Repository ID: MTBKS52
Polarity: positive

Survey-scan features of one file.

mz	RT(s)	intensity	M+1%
579.773	1077	2.1e1	-
509.793	1077	1.6e1	-
171.999	1078	9.0e1	-
235.949	1078	5.0e1	-
747.602	1078	2.5e1	-
358.363	1078	1.9e1	-
695.638	1078	1.8e1	-
457.780	1078	1.8e1	-
338.841	1079	6.4e1	-
547.733	1079	2.7e1	-
385.824	1080	9.8e1	-
507.803	1080	1.6e1	-
111.977	1080	4.9e1	-
322.362	1081	2.5e1	-
223.912	1081	5.4e1	-
396.292	1081	1.7e1	-
127.457	1083	1.1e1	-
143.967	1083	4.3e1	-
109.027	1083	1.9e1	-
579.664	1083	1.3e1	-
156.974	1084	3.3e1	-
405.811	1084	1.8e1	-
270.400	1084	1.6e1	-
287.895	1084	7.9e1	-
115.970	1084	1.9e1	-
112.966	1085	2.5e1	-
100.511	1085	2.3e1	-
165.452	1086	7.1e1	-
472.785	1086	1.3e1	-
453.798	1086	2.4e1	-
174.460	1086	1.7e1	-
293.853	1087	3.5e1	-
187.962	1087	2.6e1	-
151.957	1087	1.8e1	-
191.923	1087	1.1e1	-
111.524	1087	9.1e0	-
303.884	1087	2.4e1	-
139.023	1087	1.7e1	-
185.969	1088	8.8e1	-
159.974	1088	5.1e1	-
170.003	1088	1.1e1	-
382.811	1089	1.1e1	-
157.996	1089	1.1e1	-
131.930	1089	1.2e1	-
310.847	1090	4.5e1	-
149.957	1090	4.8e1	-
114.973	1090	3.9e1	-
458.759	1090	7.1e0	-
139.968	1091	5.8e1	-
301.897	1091	9.1e0	-
144.984	1091	2.1e1	-
291.892	1091	1.1e1	-
172.970	1091	7.4e0	-
428.820	1091	7.1e0	-
102.012	1091	3.7e0	-
111.971	1093	1.9e1	-
180.988	1093	1.8e1	-
110.532	1093	1.6e1	-
153.943	1093	1.5e1	-
322.351	1094	1.1e1	-
139.035	1094	1.7e1	-
146.934	1094	6.1e0	-
193.926	1095	1.0e2	-
258.889	1095	6.2e1	-
151.954	1096	1.8e1	-
131.939	1096	1.3e1	-
131.973	1096	1.4e1	-
139.971	1097	6.8e1	-
234.947	1097	9.4e1	-
100.514	1097	1.8e1	-
486.776	1097	1.2e1	-
145.948	1098	3.2e1	-
208.939	1098	9.9e0	-
143.965	1099	4.6e1	-
165.455	1099	3.2e1	-
114.988	1099	1.6e1	-
131.971	1099	1.1e1	-
492.765	1099	5.1e0	-
151.949	1102	1.3e1	-
336.870	1103	1.7e1	-
154.982	1105	4.2e1	-
191.938	1105	9.1e0	-
100.517	1105	1.0e1	-
124.953	1105	5.4e0	-
234.954	1106	6.4e1	-
142.968	1106	6.4e1	-
111.027	1106	3.3e1	-
180.995	1106	7.1e0	-
370.845	1107	4.1e0	-
305.880	1107	1.1e1	-
186.960	1108	8.2e1	-
118.945	1108	3.4e1	-
165.445	1108	1.5e1	-
126.981	1109	1.3e1	-
193.922	1110	5.6e1	-
143.967	1110	5.3e1	-
111.971	1110	9.2e0	-
406.780	1110	3.0e0	-
258.894	1111	4.2e1	-
114.976	1113	1.9e1	-
211.945	1113	5.7e0	-
117.938	1113	2.1e1	-
310.857	1114	2.6e1	-
183.995	1114	1.1e1	-
156.961	1114	1.4e1	-
129.042	1114	1.1e1	-
139.025	1115	1.8e1	-
136.950	1115	4.1e0	-
113.968	1116	7.7e1	-
203.051	1116	5.1e0	-
151.955	1117	9.1e0	-
159.971	1118	2.6e1	-
135.949	1119	2.7e1	-
111.030	1119	2.5e1	-
147.953	1119	7.1e0	-
141.001	1120	1.5e1	-
160.980	1120	7.4e0	-
182.989	1121	5.4e1	-
186.964	1122	5.4e1	-
143.967	1122	5.0e1	-
304.896	1122	1.0e1	-
339.833	1122	7.1e0	-
182.983	1122	5.6e1	-
334.870	1122	8.1e0	-
126.969	1122	5.6e0	-
142.968	1123	4.2e1	-
159.988	1124	1.4e1	-
100.934	1124	1.1e1	-
157.038	1125	6.9e0	-
338.870	1125	2.0e1	-
385.829	1125	9.4e0	-
102.094	1125	4.1e0	-
130.969	1126	6.6e1	-
134.985	1126	4.1e0	-
111.033	1127	1.9e1	-
101.044	1127	8.1e0	-
130.974	1128	6.0e1	-
139.024	1128	1.6e1	-
129.053	1128	8.1e0	-
254.882	1128	3.0e0	-
142.965	1129	3.5e1	-
256.865	1129	3.8e0	-
117.942	1130	3.2e1	-
175.990	1130	2.0e0	-
114.970	1130	1.0e1	-
131.927	1130	5.1e0	-
210.932	1131	1.7e1	-
131.980	1132	4.1e0	-
467.741	1132	2.0e0	-
113.966	1132	4.1e1	-
156.978	1132	1.5e1	-
244.897	1132	3.0e0	-
125.992	1132	2.5e0	-
302.909	1133	3.0e0	-
101.104	1133	2.0e0	-
136.958	1133	7.1e0	-
130.969	1134	5.9e1	-
102.092	1134	6.1e0	-
107.071	1134	4.1e0	-
179.975	1134	2.0e0	-
234.944	1134	1.7e1	-
118.948	1135	7.0e1	-
113.969	1135	5.0e1	-
163.949	1135	2.1e1	-
139.022	1135	1.7e1	-
185.002	1136	1.3e1	-
164.955	1136	5.1e0	-
339.854	1137	7.1e0	-
201.001	1137	3.8e0	-
139.017	1137	1.0e1	-
193.920	1138	3.1e1	-
472.754	1139	2.0e0	-
143.967	1139	4.5e1	-
223.977	1139	4.1e0	-
128.032	1140	3.0e0	-
254.880	1140	2.0e0	-
223.000	1141	3.0e0	-
146.944	1141	3.5e1	-
184.978	1141	1.4e1	-
114.963	1141	1.3e1	-
125.965	1142	3.0e0	-
262.845	1143	9.1e0	-
138.973	1143	4.1e0	-
158.009	1144	1.1e1	-
242.892	1144	2.0e0	-
118.946	1145	6.3e1	-
130.970	1145	5.4e1	-
128.955	1145	2.1e1	-
145.953	1146	3.6e1	-
160.967	1146	4.1e0	-
222.964	1146	3.0e0	-
156.976	1146	1.7e1	-
129.051	1146	1.1e1	-
102.010	1146	3.0e0	-
111.032	1147	2.1e1	-
137.075	1147	4.1e0	-
263.863	1148	1.1e1	-
135.948	1148	5.5e1	17
238.931	1148	8.1e0	-
211.943	1149	5.1e0	-
151.948	1149	1.2e1	-
139.966	1150	2.2e1	-
336.829	1150	5.1e0	-
128.027	1150	3.6e0	-
185.953	1151	2.0e0	-
139.028	1152	1.5e1	-
102.102	1152	6.1e0	-
117.939	1152	3.6e1	-
145.943	1152	3.4e1	-
130.011	1154	7.1e0	-
179.979	1154	3.0e0	-
185.016	1154	7.3e0	-
129.969	1155	4.1e0	-
118.949	1155	5.9e1	-
182.980	1155	2.3e1	-
129.034	1155	6.1e0	-
142.968	1156	2.6e1	-
234.955	1156	1.0e1	-
221.048	1157	4.1e0	-
128.958	1157	2.8e1	-
158.005	1158	8.1e0	-
101.042	1158	8.1e0	-
293.877	1158	3.0e0	-
147.041	1159	4.1e0	-
118.945	1160	6.0e1	-
187.970	1160	9.1e0	-
111.025	1161	9.5e0	-
142.973	1161	1.7e1	-
131.983	1161	3.0e0	-
152.953	1161	2.0e0	-
100.934	1162	9.1e0	-
115.011	1162	4.1e0	-
143.958	1163	2.9e1	-
163.951	1163	2.7e1	-
139.028	1163	1.9e1	-
130.012	1163	6.4e0	-
135.948	1165	5.4e1	-
176.970	1166	3.0e0	-
176.998	1166	2.0e0	-
